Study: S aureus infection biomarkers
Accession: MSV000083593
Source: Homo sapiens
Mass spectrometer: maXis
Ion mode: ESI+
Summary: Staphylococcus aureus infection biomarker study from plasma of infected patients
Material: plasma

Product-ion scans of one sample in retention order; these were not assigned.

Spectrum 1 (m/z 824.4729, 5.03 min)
110.0708,14
112.0811,5
120.0587,5
120.0800,35
123.0416,6
129.1027,17
130.0664,8
136.0759,9
141.0699,8
144.0714,7
157.1386,6
159.0907,21
162.0944,10
167.0857,6
169.0928,5
173.0905,6
173.1249,7
185.1674,6
187.0643,7
207.1114,100
208.1177,15
226.1194,8
227.1028,6
229.1153,5
233.1705,11
235.1094,23
236.1069,8
258.1071,10
300.1585,6
310.1741,6
315.1294,9
355.1998,8
382.1741,8
451.1891,6
469.1891,5
500.2440,5

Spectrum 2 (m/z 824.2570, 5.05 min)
86.0957,15
110.0684,7
115.0875,10
120.0791,40
129.1014,17
130.0602,7
136.0735,29
141.0641,9
144.0800,13
159.0896,16
162.0928,14
167.0913,11
171.1117,7
173.0916,9
187.0649,8
189.1011,8
195.0864,13
199.1047,9
201.0830,8
203.0667,7
207.1119,100
208.1181,22
212.1029,10
226.1171,9
227.0630,10
227.0993,7
235.1062,39
240.1271,7
245.0794,8
252.0977,8
267.1523,10
280.0963,10
298.1063,9
310.1665,15
315.1293,10
629.2424,7

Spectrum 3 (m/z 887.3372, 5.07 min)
101.0735,7
110.0723,25
120.0793,51
121.0847,11
129.1017,18
130.0514,7
136.0747,15
137.0797,5
159.0923,12
162.0791,9
167.0844,12
173.1281,10
182.0812,11
187.0763,12
207.1125,100
208.1170,18
227.0704,6
235.0990,17
236.1118,10
240.1305,11
258.1105,7
261.1634,6
267.1424,6
271.1349,6
295.1439,9
310.1798,10
355.1986,7
365.1745,7
371.1975,6
372.1858,7
382.1705,11
388.1663,7
469.2037,6
481.2451,6
553.2048,6
679.8539,6

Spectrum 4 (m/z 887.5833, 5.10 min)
87.0557,5
110.0688,9
120.0791,29
121.0801,12
129.0980,8
130.0616,7
136.0750,9
141.0664,6
144.0744,6
159.0899,17
162.0921,9
173.1242,8
182.0759,11
187.0777,8
201.0948,5
207.1119,100
208.1089,5
233.1663,9
235.1064,29
236.1083,5
244.0758,5
244.0977,7
258.1153,5
260.1117,5
261.1678,5
295.1310,5
316.1148,5
324.1369,5
337.1575,5
348.1910,8
355.1948,6
364.1683,10
382.1757,10
416.2080,5
505.2397,5
536.2628,9

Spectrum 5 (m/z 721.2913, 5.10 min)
110.0703,16
119.0521,8
120.0801,58
121.0789,10
129.1037,13
130.0656,21
132.0801,7
144.0803,7
159.0897,21
160.0936,10
167.0921,6
170.0596,9
173.0889,6
181.0592,6
184.0713,10
201.0871,14
207.1113,100
208.1153,9
211.1180,8
217.1010,7
227.0991,10
233.1691,10
235.0765,12
235.1052,8
240.1257,13
244.0850,8
245.0891,8
261.1281,7
267.1446,6
298.1032,8
310.1653,8
315.1350,6
364.1651,8
380.2085,7
382.1740,12
567.8086,6

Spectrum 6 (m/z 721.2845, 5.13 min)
88.0404,8
91.0523,9
110.0993,10
115.0824,8
120.0794,46
129.1017,22
130.0662,13
132.0810,7
136.0759,31
141.0681,8
143.0839,7
144.0802,7
159.0901,41
167.0856,8
173.0988,8
182.0987,7
187.0670,11
199.0800,9
201.0877,12
207.0802,7
207.1097,100
209.1021,9
216.1011,7
226.1466,7
227.0771,7
235.1082,14
240.1346,10
244.0923,14
252.1127,8
258.1083,7
284.1445,7
287.1432,6
310.1720,9
364.1691,8
383.1417,7
673.2830,8

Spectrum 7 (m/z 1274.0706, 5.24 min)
86.0967,14
101.0699,14
119.0818,9
120.0800,10
129.1021,29
159.0888,13
195.0755,14
198.1220,12
200.1413,10
213.0877,7
218.1070,12
226.1182,28
230.1130,100
257.1283,8
261.0905,7
326.1882,8
345.1362,7
354.1828,20
355.1299,8
355.1788,8
358.1760,60
359.1739,9
373.1283,7
455.2325,7
462.2207,26
469.2023,11
575.3008,14
576.2963,14
674.3723,14
709.2711,8
729.2958,10
761.4038,16
762.4321,10
874.4855,14
875.4931,11
1198.0444,8

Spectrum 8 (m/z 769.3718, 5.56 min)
86.0925,6
110.0698,11
116.0347,6
120.0792,67
121.0832,8
129.1003,17
130.0637,6
136.0741,14
141.0645,6
144.0853,8
157.1026,7
159.0910,37
160.0875,10
162.0905,10
184.0715,31
185.0748,5
185.1661,8
187.0733,9
199.1068,9
201.0869,6
207.1123,100
208.1124,17
209.1141,6
227.1023,6
235.1075,25
244.0948,8
285.1339,9
310.1472,6
310.1785,9
315.1304,7
382.1848,9
439.2242,6
470.2238,7
536.2643,9
537.2784,6
767.4717,34

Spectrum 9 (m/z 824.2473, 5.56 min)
86.0937,5
110.0707,10
120.0793,38
121.0845,12
129.0649,5
129.1001,19
130.0603,5
136.0755,11
141.0639,6
144.0808,10
159.0907,25
162.0882,12
182.0813,6
184.0757,10
187.0734,5
199.1054,5
201.1227,5
207.1146,100
208.1179,16
217.0918,6
226.1164,4
235.1038,21
236.1152,5
244.0894,4
252.0985,5
285.1321,5
300.1577,7
311.1764,5
315.1338,7
324.1481,4
336.1716,6
337.1815,6
355.1953,7
364.1624,7
382.1815,7
763.4078,5

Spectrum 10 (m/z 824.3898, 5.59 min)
102.0523,8
110.0719,16
115.0862,10
120.0801,70
129.1017,14
130.0641,13
133.0558,7
136.0778,12
141.0568,7
159.0908,34
160.0923,7
162.0899,11
171.1131,12
181.0590,8
182.0830,7
184.0727,8
187.0718,9
201.0852,7
207.1113,100
208.1165,8
217.0951,9
227.0667,11
227.1015,11
235.1073,48
236.1083,11
240.1384,12
244.0971,11
245.0860,7
267.1503,6
293.1540,9
300.1543,6
310.1758,14
382.1805,10
536.2681,7
821.3596,12
822.3550,10

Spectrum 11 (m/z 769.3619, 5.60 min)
101.0720,7
103.0573,7
110.0697,8
120.0786,56
121.0847,11
129.0998,20
130.0664,10
132.0766,6
155.0778,10
159.0903,23
160.0930,13
162.0883,6
184.0736,25
185.0716,6
187.0698,15
195.0869,6
197.1061,6
207.0550,6
207.1117,100
208.1157,24
213.0884,9
226.1181,12
227.0608,7
227.0972,9
235.1079,26
236.1133,7
244.0976,8
267.1511,13
270.1062,6
272.1200,6
323.1359,7
337.1563,7
355.1920,7
364.1646,6
422.2297,6
767.4806,44

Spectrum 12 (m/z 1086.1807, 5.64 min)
102.0559,8
120.0801,22
129.1037,28
136.0776,43
141.1009,15
169.0973,23
173.0815,9
184.0785,7
201.1185,10
212.1029,9
216.0954,7
217.0936,7
223.1095,14
230.1139,16
233.1707,8
234.1250,8
248.1261,18
270.1421,13
276.1335,10
287.1346,9
288.1548,100
289.1598,12
300.1984,8
311.1364,10
311.1692,7
351.1661,8
361.1442,7
366.1811,7
398.2035,10
416.2158,25
417.2241,7
421.1873,8
439.1976,8
440.2096,29
441.2050,7
687.3569,9
